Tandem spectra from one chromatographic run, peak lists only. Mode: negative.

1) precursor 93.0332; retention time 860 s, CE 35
(53.0419,1)
(65.0133,8)
(65.0385,1)
(65.9973,4)
(66.0168,1)
(66.0338,1)
(73.0103,7)
(74.9895,2)
(81.0540,1)
(88.9810,1)
(90.9702,3)
(93.0334,100)

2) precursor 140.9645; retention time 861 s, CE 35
(63.9612,6)
(74.9925,100)

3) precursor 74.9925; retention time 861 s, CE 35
(74.9925,100)

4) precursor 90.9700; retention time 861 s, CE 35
(50.0024,2)
(69.9426,1)
(69.9763,1)
(73.0943,1)
(74.9895,10)
(90.9701,100)

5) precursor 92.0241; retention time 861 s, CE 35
(50.0024,7)
(65.0133,100)
(92.0242,74)

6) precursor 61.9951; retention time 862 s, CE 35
(61.9872,100)
(61.9952,25)

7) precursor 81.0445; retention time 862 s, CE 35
(64.0180,5)
(65.0133,17)
(78.9578,2)
(81.0445,100)

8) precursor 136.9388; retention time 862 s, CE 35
(79.9560,1)
(136.9390,100)

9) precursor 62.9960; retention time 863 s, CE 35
(62.9961,100)

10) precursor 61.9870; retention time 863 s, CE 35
(61.9872,100)
(61.9952,26)

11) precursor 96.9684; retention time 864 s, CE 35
(79.9561,100)

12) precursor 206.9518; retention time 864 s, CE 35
(73.0157,1)
(73.0581,1)
(74.9926,2)
(113.0470,1)
(122.1258,1)
(132.9833,6)
(188.9405,1)
(195.9297,1)
(206.9519,100)

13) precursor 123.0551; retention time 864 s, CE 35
(58.0286,12)
(64.0180,7)
(65.0133,11)
(81.0446,90)
(82.0286,27)
(82.0399,7)
(123.0553,100)

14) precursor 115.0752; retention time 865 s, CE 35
(69.0424,4)
(71.0126,9)
(71.0491,20)
(73.0395,16)
(74.9926,29)
(103.8640,5)
(115.0753,100)

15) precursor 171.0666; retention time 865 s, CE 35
(65.0133,45)
(81.0446,7)
(89.0132,29)
(96.9589,6)
(105.0447,27)
(106.0395,6)
(121.8703,5)
(127.0751,6)
(129.0448,13)
(130.0400,16)
(144.0556,38)
(148.9609,9)
(152.9165,10)
(171.0667,100)

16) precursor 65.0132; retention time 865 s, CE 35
(64.0055,2)
(64.9690,1)
(65.0133,100)

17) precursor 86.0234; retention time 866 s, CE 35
(50.4006,8)
(52.0825,9)
(62.3893,11)
(66.6160,10)
(69.4232,10)
(69.4464,9)
(69.4866,10)
(74.5604,9)
(86.0235,100)

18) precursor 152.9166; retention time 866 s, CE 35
(152.9167,100)
(152.9701,1)

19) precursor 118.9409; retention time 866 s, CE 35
(95.9511,32)
(118.9409,100)

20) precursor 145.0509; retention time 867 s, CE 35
(55.0671,5)
(65.0132,5)
(67.0334,5)
(69.9163,5)
(72.9732,6)
(76.9240,6)
(77.0132,10)
(100.9247,5)
(118.0399,100)
(138.1711,5)
(145.0510,34)

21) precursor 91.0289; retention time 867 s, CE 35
(50.0024,17)
(59.9661,6)
(62.9617,3)
(64.0181,3)
(66.9489,3)
(72.9156,3)
(74.9895,47)
(75.9610,4)
(76.0717,3)
(91.0289,100)

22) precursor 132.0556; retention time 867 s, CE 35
(50.0024,4)
(64.0181,7)
(65.0134,10)
(67.0290,62)
(74.9927,6)
(81.0446,19)
(91.0290,96)
(93.0002,6)
(105.0447,26)
(132.0557,100)

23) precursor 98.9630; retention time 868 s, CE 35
(81.9519,22)
(81.9604,3)
(98.9628,100)

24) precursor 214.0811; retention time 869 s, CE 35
(63.9612,6)
(64.9690,12)
(65.9570,44)
(66.9648,100)
(92.0493,30)
(138.0386,21)
(142.9963,39)
(146.0965,37)
(148.1122,63)
(150.1189,7)
(158.0074,18)
(214.0801,65)

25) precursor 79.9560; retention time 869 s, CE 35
(79.9561,100)

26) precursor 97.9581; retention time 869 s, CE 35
(80.9555,4)
(80.9603,1)
(81.9519,2)
(97.9583,100)

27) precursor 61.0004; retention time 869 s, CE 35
(60.9919,100)

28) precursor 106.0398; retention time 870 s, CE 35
(59.9952,1)
(64.0181,11)
(65.0133,14)
(79.0289,1)
(106.0399,100)

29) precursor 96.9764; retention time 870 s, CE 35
(79.9561,100)

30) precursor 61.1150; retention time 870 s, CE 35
(60.9919,100)

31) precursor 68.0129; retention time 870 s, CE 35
(50.0024,42)
(65.9974,3)
(68.0130,100)

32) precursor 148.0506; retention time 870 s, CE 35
(60.9421,13)
(74.9925,49)
(92.0494,26)
(106.0398,25)
(146.0967,64)
(148.0507,100)

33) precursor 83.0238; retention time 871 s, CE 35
(65.0133,1)
(68.0212,1)
(83.0239,100)

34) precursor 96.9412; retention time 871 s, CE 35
(79.9562,100)

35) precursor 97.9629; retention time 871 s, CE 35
(80.9556,24)
(80.9600,4)
(81.9520,9)
(97.9629,100)

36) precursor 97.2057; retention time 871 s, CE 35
(79.9562,100)

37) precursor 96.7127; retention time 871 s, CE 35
(79.9562,100)

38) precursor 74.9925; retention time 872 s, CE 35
(59.9660,1)
(74.9926,100)

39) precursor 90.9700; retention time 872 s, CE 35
(50.0024,9)
(55.9952,1)
(59.9661,2)
(64.0054,1)
(64.0180,2)
(74.9895,17)
(75.9609,2)
(90.9701,100)

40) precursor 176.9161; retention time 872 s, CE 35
(96.9589,100)

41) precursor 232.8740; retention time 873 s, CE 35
(96.9590,32)
(152.9168,100)
(170.9275,8)
(232.8743,46)

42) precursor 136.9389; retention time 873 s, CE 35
(136.9390,100)

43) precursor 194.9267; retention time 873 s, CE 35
(96.9589,100)

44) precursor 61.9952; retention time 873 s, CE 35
(60.9919,1)
(61.9872,100)
(61.9952,32)

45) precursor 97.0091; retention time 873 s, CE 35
(79.9562,100)

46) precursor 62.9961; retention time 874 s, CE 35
(62.9961,100)

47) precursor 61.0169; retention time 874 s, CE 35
(60.9919,100)

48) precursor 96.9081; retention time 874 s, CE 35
(79.9561,100)

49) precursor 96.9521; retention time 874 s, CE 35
(79.9561,100)

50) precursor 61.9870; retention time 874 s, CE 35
(61.9871,100)
(61.9952,33)

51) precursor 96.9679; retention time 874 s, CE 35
(79.9561,100)

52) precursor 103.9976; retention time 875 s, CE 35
(50.1598,11)
(53.8382,10)
(60.0079,100)
(66.8258,13)

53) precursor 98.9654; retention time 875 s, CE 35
(81.9519,100)

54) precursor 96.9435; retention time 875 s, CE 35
(79.9561,100)

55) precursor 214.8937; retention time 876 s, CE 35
(65.9570,47)
(66.9648,100)
(92.0494,13)
(93.0527,19)
(138.0386,12)
(139.0415,11)
(142.9965,15)
(143.9997,24)
(144.0078,19)
(147.0998,40)
(149.1155,58)
(158.0073,10)
(159.0108,11)
(171.0190,7)

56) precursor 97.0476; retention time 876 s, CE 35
(79.9561,100)

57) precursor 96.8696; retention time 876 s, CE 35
(79.9561,100)

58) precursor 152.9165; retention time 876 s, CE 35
(152.9166,100)

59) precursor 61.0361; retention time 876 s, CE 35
(60.9919,100)

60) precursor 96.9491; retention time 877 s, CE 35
(79.9561,100)

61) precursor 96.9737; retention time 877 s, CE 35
(79.9561,100)

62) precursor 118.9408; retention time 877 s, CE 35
(95.9510,30)
(118.9409,100)

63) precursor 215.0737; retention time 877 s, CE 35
(65.9570,10)
(66.9648,22)
(92.0493,2)
(93.0527,5)
(138.0385,3)
(139.0418,2)
(142.9965,4)
(143.9998,5)
(144.0082,5)
(147.0998,10)
(149.1156,13)
(158.0073,2)
(159.0107,3)
(215.0736,100)

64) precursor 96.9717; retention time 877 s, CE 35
(79.9561,100)

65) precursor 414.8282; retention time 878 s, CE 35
(75.9556,4)
(96.9588,5)
(136.9390,9)
(138.9361,13)
(216.8970,23)
(218.8844,20)
(218.8947,44)
(219.1340,17)
(234.9075,8)
(236.9059,28)
(281.1251,6)
(314.8643,17)
(316.8612,100)
(334.8638,9)

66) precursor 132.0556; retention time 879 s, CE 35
(65.0133,18)
(67.0290,52)
(81.0446,18)
(82.8721,5)
(91.0289,100)
(93.0002,4)
(105.0446,30)
(118.8670,5)
(132.0556,82)

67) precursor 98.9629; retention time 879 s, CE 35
(81.9519,100)

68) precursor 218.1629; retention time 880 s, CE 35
(96.9589,18)
(97.9583,4)
(98.9547,11)
(136.9391,28)
(137.9398,100)
(138.9363,62)

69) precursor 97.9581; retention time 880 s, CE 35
(80.9555,4)
(80.9603,1)
(81.9519,1)
(97.9583,100)

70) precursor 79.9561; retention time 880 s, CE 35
(79.9561,100)

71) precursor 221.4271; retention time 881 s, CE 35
(61.9127,13)
(61.9508,11)
(61.9527,17)
(62.0061,15)
(98.9545,19)
(99.0387,14)
(117.9587,13)
(130.0026,13)
(138.9366,100)
(139.9357,29)
(140.9323,67)
(140.9413,17)
(191.9139,14)
(197.9102,14)

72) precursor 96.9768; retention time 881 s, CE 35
(79.9561,100)

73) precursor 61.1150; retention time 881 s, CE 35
(60.9919,100)

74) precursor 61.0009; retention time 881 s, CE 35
(60.9919,100)

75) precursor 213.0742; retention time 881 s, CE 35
(63.9612,9)
(64.9690,21)
(65.9684,1)
(92.0493,3)
(93.0527,3)
(136.0428,3)
(141.0006,3)
(142.0042,5)
(147.0999,7)
(148.1123,1)
(149.1156,12)
(156.0114,2)
(157.0153,2)
(213.0781,100)

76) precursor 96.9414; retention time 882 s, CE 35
(79.9561,100)

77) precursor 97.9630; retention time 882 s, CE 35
(80.9555,23)
(80.9600,3)
(81.9519,8)
(97.9629,100)

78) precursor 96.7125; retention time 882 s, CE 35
(79.9561,100)

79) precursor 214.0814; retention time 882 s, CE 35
(63.9612,6)
(64.9691,13)
(65.9570,50)
(66.9648,100)
(92.0493,32)
(136.0228,4)
(138.0386,21)
(142.9964,44)
(146.0966,44)
(148.1122,70)
(150.1188,7)
(158.0075,18)
(214.0802,73)

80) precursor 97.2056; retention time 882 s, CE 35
(79.9561,100)

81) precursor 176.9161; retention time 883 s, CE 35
(96.9589,100)

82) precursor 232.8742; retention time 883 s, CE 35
(96.9589,35)
(152.9167,100)
(170.9274,6)
(232.8741,52)

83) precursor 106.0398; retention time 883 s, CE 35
(51.9106,1)
(59.9412,2)
(64.0180,9)
(65.0133,14)
(106.0399,100)

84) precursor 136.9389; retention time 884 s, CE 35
(136.9391,100)

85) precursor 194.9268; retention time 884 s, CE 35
(96.9589,100)

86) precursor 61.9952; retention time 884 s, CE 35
(60.9919,1)
(61.9872,100)
(61.9952,34)

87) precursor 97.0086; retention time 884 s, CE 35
(79.9561,100)

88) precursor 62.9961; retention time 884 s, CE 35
(62.9961,100)

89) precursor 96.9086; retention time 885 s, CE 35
(79.9561,100)

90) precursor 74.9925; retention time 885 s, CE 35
(59.9661,1)
(74.9926,100)

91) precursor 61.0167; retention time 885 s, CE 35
(60.9919,100)

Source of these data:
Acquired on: Q Exactive
Run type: blank
Method: HILIC negative mode DDA
Data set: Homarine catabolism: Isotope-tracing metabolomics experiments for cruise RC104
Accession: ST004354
